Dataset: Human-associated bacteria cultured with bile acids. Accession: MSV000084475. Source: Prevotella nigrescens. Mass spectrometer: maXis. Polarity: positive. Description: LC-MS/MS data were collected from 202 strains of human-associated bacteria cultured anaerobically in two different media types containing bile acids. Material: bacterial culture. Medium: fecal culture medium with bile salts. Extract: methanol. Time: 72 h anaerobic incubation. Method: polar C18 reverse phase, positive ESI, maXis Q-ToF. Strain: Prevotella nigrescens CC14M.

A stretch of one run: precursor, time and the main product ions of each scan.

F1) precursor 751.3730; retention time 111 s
Ion m/z	Abund
128.092	14.2
283.102	15.2
301.191	21.2
302.132	17.0
380.159	16.0
403.658	13.7
451.198	16.2
569.714	14.0
602.034	14.7
751.371	100.0

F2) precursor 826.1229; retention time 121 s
Ion m/z	Abund
136.042	3.4
188.070	43.8
189.074	6.6
205.098	14.6
229.106	3.4
621.973	4.5
622.027	100.0
623.032	26.0
623.444	3.3
633.169	3.6

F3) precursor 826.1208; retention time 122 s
Ion m/z	Abund
97.029	1.9
144.079	2.0
146.058	2.4
188.071	37.9
189.078	3.3
205.097	16.3
540.011	2.2
622.027	100.0
623.030	13.6
624.031	2.6

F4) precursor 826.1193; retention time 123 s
Ion m/z	Abund
144.083	1.5
146.062	1.2
188.071	35.4
189.074	4.0
205.098	12.4
351.961	1.5
539.996	1.6
622.027	100.0
623.027	16.2
624.051	3.7

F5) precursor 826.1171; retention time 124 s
Ion m/z	Abund
132.083	1.5
146.060	2.3
188.071	43.1
189.073	5.3
205.099	11.5
206.099	2.3
540.004	1.6
622.028	100.0
623.032	19.7
624.026	4.1

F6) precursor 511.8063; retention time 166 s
Ion m/z	Abund
86.097	100.0
136.076	55.3
185.167	94.8
186.169	18.4
233.130	68.1
235.144	16.3
239.152	17.3
261.123	30.7
405.729	65.8
406.230	36.3

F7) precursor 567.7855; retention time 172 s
Ion m/z	Abund
120.080	31.7
136.076	100.0
137.080	11.4
283.145	67.3
284.147	8.4
311.139	21.2
331.187	10.0
331.692	11.5
340.188	9.3
435.273	13.2

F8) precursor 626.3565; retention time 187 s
Ion m/z	Abund
86.097	10.8
191.122	5.0
219.115	27.0
220.115	5.0
415.979	5.5
477.002	7.3
478.988	5.3
541.008	13.4
623.032	100.0
624.033	20.7

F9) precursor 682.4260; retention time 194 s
Ion m/z	Abund
86.097	69.6
185.166	38.5
213.160	27.8
231.174	100.0
461.269	29.2
462.281	29.2
510.802	53.6
511.302	30.1
567.343	51.7
567.848	40.6

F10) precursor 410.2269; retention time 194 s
Ion m/z	Abund
120.082	100.0
121.085	20.1
132.104	16.1
183.151	19.9
211.146	14.7
266.109	16.6
279.162	18.0
325.187	14.1
339.205	14.9
359.213	14.1

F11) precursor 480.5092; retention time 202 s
Ion m/z	Abund
86.097	14.8
119.049	9.3
136.076	100.0
137.082	8.3
181.097	35.5
213.089	8.8
292.131	37.5
352.671	8.7
421.170	9.4
457.730	16.9

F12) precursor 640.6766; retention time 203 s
Ion m/z	Abund
136.076	87.8
169.134	22.5
181.099	19.8
242.190	12.4
258.112	16.6
292.127	23.5
333.064	100.0
334.063	30.0
382.169	14.3
496.265	13.4

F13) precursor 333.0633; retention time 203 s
Ion m/z	Abund
130.066	22.8
178.890	13.6
180.937	9.0
201.125	10.0
202.039	9.5
212.943	11.1
218.027	7.9
252.954	9.7
280.056	8.2
333.065	100.0

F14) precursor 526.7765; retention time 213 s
Ion m/z	Abund
120.082	100.0
121.085	28.9
166.085	29.6
167.090	14.4
217.135	27.4
219.152	24.3
227.102	61.6
245.131	42.0
247.146	33.4
471.225	26.7

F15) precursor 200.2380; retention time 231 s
Ion m/z	Abund
81.071	7.5
84.960	16.2
91.056	31.8
109.105	7.9
116.146	60.7
117.149	7.7
128.948	15.4
140.956	8.3
148.966	8.6
200.236	100.0

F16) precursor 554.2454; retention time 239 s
Ion m/z	Abund
120.078	2.0
275.021	1.3
313.112	1.2
500.208	3.8
518.226	4.1
536.232	19.0
536.411	1.6
537.243	2.7
548.909	1.3
554.246	100.0

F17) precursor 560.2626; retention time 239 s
Ion m/z	Abund
213.169	1.1
306.113	1.1
317.229	1.5
507.208	1.6
522.256	1.4
524.246	1.8
554.254	1.3
556.249	1.9
557.245	1.5
560.263	100.0

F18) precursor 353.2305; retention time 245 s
Ion m/z	Abund
123.118	10.6
129.081	8.1
132.985	7.9
181.939	9.3
188.925	9.9
213.076	8.5
226.112	8.3
246.880	9.5
332.209	12.8
353.228	100.0

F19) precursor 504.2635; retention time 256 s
Ion m/z	Abund
132.986	9.6
162.920	9.6
278.790	9.1
316.814	8.9
378.212	8.6
467.032	12.1
478.290	11.1
486.251	29.1
487.262	11.2
504.266	100.0

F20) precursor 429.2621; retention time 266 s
Ion m/z	Abund
86.095	8.2
136.083	8.4
172.920	8.6
228.155	7.5
255.161	12.9
269.087	7.6
352.378	11.8
370.209	7.8
372.256	7.5
429.260	100.0

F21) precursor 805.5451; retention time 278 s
Ion m/z	Abund
86.097	51.2
131.118	37.3
162.999	28.5
416.921	41.1
446.224	29.8
452.951	29.8
465.894	28.5
501.913	30.4
746.473	35.4
805.546	100.0

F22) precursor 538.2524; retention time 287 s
Ion m/z	Abund
120.067	6.6
158.917	7.0
166.092	6.8
302.875	6.3
487.274	6.6
502.225	22.5
520.240	27.2
521.235	19.2
522.261	6.7
538.247	100.0

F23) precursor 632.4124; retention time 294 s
Ion m/z	Abund
337.253	4.3
355.264	100.0
356.268	25.7
357.270	4.1
373.273	17.9
374.279	4.9
431.279	12.0
447.243	17.2
465.253	20.0
466.259	6.3

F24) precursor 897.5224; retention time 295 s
Ion m/z	Abund
80.949	3.7
431.274	12.0
453.257	15.6
454.272	5.9
466.235	2.6
489.237	100.0
490.241	27.2
491.233	33.9
492.228	8.2
861.533	4.4

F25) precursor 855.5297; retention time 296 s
Ion m/z	Abund
102.056	5.9
431.284	11.1
447.239	42.4
449.237	9.5
453.257	26.4
465.251	69.2
466.259	25.7
483.261	20.2
583.245	9.8
855.526	100.0

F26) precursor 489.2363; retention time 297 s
Ion m/z	Abund
80.949	73.2
82.944	22.5
429.233	50.2
431.278	100.0
433.233	19.8
447.239	51.8
453.259	67.1
454.257	17.3
456.247	17.1
465.251	88.0

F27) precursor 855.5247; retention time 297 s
Ion m/z	Abund
80.949	10.9
414.304	19.0
431.285	12.5
447.239	18.5
448.251	10.5
453.270	9.8
465.254	55.8
466.260	15.3
483.265	15.8
855.532	100.0

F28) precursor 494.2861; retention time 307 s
Ion m/z	Abund
88.040	9.3
90.982	14.7
141.072	10.0
211.127	12.1
219.079	10.4
220.931	10.6
231.987	11.7
310.831	12.1
394.910	10.0
494.285	100.0

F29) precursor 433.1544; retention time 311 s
Ion m/z	Abund
109.108	13.0
114.070	11.5
140.965	13.9
160.119	9.8
177.050	10.8
200.021	11.7
287.069	10.3
335.092	11.3
404.110	11.3
431.280	100.0

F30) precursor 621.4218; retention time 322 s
Ion m/z	Abund
351.963	16.3
393.975	19.0
413.975	13.1
415.974	12.3
455.988	19.2
475.995	20.8
477.988	36.3
540.006	100.0
541.010	17.2
558.017	29.2

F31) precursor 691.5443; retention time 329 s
Ion m/z	Abund
288.933	14.8
298.323	14.5
393.090	11.5
508.151	12.5
550.518	100.0
551.520	18.6
552.548	19.1
560.004	11.2
579.015	13.5
659.307	13.8

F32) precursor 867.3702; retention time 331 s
Ion m/z	Abund
162.073	6.2
371.078	4.7
372.900	8.7
437.200	11.6
453.169	100.0
454.116	4.9
454.179	23.2
455.170	17.5
456.200	5.1
832.815	4.9

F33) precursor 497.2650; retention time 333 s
Ion m/z	Abund
83.062	39.3
90.977	13.0
124.993	14.8
150.096	8.9
155.013	8.5
248.908	9.0
324.000	8.9
347.115	11.3
437.194	100.0
438.198	17.6

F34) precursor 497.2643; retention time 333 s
Ion m/z	Abund
83.062	62.7
98.974	12.9
100.089	12.3
104.092	12.3
128.957	13.4
206.825	15.2
361.059	11.8
397.275	12.3
437.200	100.0
453.261	24.7

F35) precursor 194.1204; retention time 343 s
Ion m/z	Abund
98.064	6.6
107.050	44.1
113.943	9.0
119.088	7.3
135.044	100.0
150.111	6.8
152.149	8.8
194.121	15.7

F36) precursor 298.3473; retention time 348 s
Ion m/z	Abund
107.084	7.5
116.144	7.7
141.058	7.2
147.111	8.3
148.943	7.3
185.889	8.0
186.224	80.2
187.222	11.6
210.122	10.8
298.344	100.0

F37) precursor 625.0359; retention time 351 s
Ion m/z	Abund
393.972	4.1
415.971	2.5
455.985	3.0
475.994	4.6
477.991	4.6
540.003	15.1
541.012	3.0
558.018	4.5
622.029	100.0
623.033	16.1

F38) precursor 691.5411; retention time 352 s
Ion m/z	Abund
81.072	15.8
128.951	12.0
253.209	15.5
266.291	17.8
370.837	14.5
496.498	14.2
499.722	11.7
550.520	100.0
551.520	77.6
552.522	26.2

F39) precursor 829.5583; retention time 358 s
Ion m/z	Abund
415.285	10.3
416.284	4.0
435.255	3.7
436.268	3.4
437.192	26.9
437.264	100.0
438.198	6.3
438.268	12.9
455.275	4.8
829.548	26.8

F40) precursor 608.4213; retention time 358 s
Ion m/z	Abund
195.135	5.0
261.181	4.9
357.279	100.0
358.284	25.7
394.763	5.9
431.246	14.1
449.259	26.1
450.265	5.5
467.269	12.9
608.427	8.9

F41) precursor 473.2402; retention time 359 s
Ion m/z	Abund
80.949	23.0
82.948	19.4
395.222	15.6
413.237	42.2
415.284	100.0
431.241	21.8
433.287	23.0
437.271	72.3
438.266	24.6
449.261	19.0

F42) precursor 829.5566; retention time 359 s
Ion m/z	Abund
415.284	7.5
437.194	26.7
437.265	100.0
438.199	10.7
438.271	21.5
439.209	3.7
439.266	8.1
455.275	4.2
757.514	4.5
829.565	7.2

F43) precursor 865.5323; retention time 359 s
Ion m/z	Abund
80.948	6.8
415.283	7.5
437.264	26.1
438.273	11.7
449.258	5.3
473.240	100.0
474.246	21.3
475.247	38.5
476.241	8.8
629.889	3.8

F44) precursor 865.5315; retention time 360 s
Ion m/z	Abund
80.950	19.6
126.055	4.0
433.380	3.8
437.262	19.0
438.267	7.6
473.241	100.0
474.242	16.8
475.237	30.5
476.241	9.5
801.041	4.5

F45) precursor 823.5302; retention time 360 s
Ion m/z	Abund
431.254	69.3
432.255	28.6
437.260	44.8
449.255	91.1
450.265	22.3
467.268	14.8
468.275	27.4
600.369	21.0
805.561	18.9
823.537	100.0

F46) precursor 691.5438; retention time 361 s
Ion m/z	Abund
113.063	9.4
158.965	7.6
357.278	10.2
437.273	7.8
535.185	8.4
550.521	100.0
551.523	43.7
552.523	13.0
572.137	8.4
574.233	8.4

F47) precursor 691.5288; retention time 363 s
Ion m/z	Abund
133.103	11.7
266.278	17.5
299.160	16.4
357.287	12.3
415.276	22.0
529.202	14.4
550.515	100.0
551.512	40.6
552.518	32.3
567.204	13.2

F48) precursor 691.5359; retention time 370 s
Ion m/z	Abund
82.946	3.6
158.966	4.0
226.942	5.2
308.295	12.1
326.305	6.8
437.267	3.8
438.031	3.6
550.517	100.0
551.522	36.9
552.532	13.2

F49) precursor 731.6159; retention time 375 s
Ion m/z	Abund
158.967	12.6
184.074	100.0
252.257	9.2
280.894	7.8
394.863	9.9
420.991	7.2
483.311	7.2
591.540	11.4
670.510	7.2
729.983	7.3

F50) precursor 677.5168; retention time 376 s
Ion m/z	Abund
90.978	34.2
200.954	40.8
226.951	19.5
284.297	15.5
308.293	25.9
358.874	15.8
536.507	62.0
538.518	100.0
539.523	56.6
587.276	16.4

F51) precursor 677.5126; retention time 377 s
Ion m/z	Abund
158.963	17.5
200.953	73.4
314.310	14.8
326.308	14.0
336.927	19.1
536.504	36.5
538.517	100.0
540.537	24.2
591.198	15.3
677.510	32.3

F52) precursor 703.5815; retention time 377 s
Ion m/z	Abund
184.074	100.0
185.075	7.2
226.947	11.9
365.093	5.5
560.514	13.7
565.518	6.6
598.581	7.2
658.473	6.6
659.479	5.0
701.518	6.4

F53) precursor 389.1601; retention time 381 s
Ion m/z	Abund
91.056	32.7
211.026	41.0
229.034	85.8
247.045	100.0
248.048	49.3
287.055	57.3
305.069	59.0
323.077	79.2
324.071	19.0
325.055	19.7

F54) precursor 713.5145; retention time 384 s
Ion m/z	Abund
120.967	32.0
184.073	43.9
306.282	28.8
572.502	100.0
573.515	33.4
592.544	26.2
670.477	52.1
671.481	23.4
672.502	25.7
713.517	68.2

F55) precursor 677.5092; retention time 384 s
Ion m/z	Abund
184.889	9.0
200.954	19.2
338.345	10.5
435.281	20.6
536.507	20.2
537.507	18.8
538.519	62.5
539.532	20.7
540.531	8.0
677.506	100.0

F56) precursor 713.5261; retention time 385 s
Ion m/z	Abund
120.965	34.4
164.010	44.6
184.073	38.2
306.277	42.1
572.501	87.5
573.505	36.9
575.516	19.2
670.477	100.0
671.493	28.7
672.490	38.7

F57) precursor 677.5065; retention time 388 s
Ion m/z	Abund
128.037	24.5
200.951	23.1
435.284	48.6
520.499	16.9
536.504	53.5
537.501	34.7
538.517	93.3
539.519	17.4
590.489	20.2
677.513	100.0

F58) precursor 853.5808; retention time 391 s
Ion m/z	Abund
292.296	20.8
310.924	16.6
378.916	16.1
446.896	17.2
514.892	15.1
582.874	13.3
671.623	16.3
794.613	29.6
795.604	20.8
853.592	100.0

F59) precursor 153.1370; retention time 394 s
Ion m/z	Abund
93.044	4.9
95.086	6.4
96.081	5.6
98.082	6.4
111.091	12.5
125.107	11.6
127.082	6.6
135.056	5.0
138.121	7.0
153.139	100.0

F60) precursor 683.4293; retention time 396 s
Ion m/z	Abund
117.079	26.5
227.238	23.2
264.272	45.0
312.283	25.6
329.908	33.2
395.027	26.5
538.525	23.7
539.524	100.0
540.540	38.9
680.515	44.1
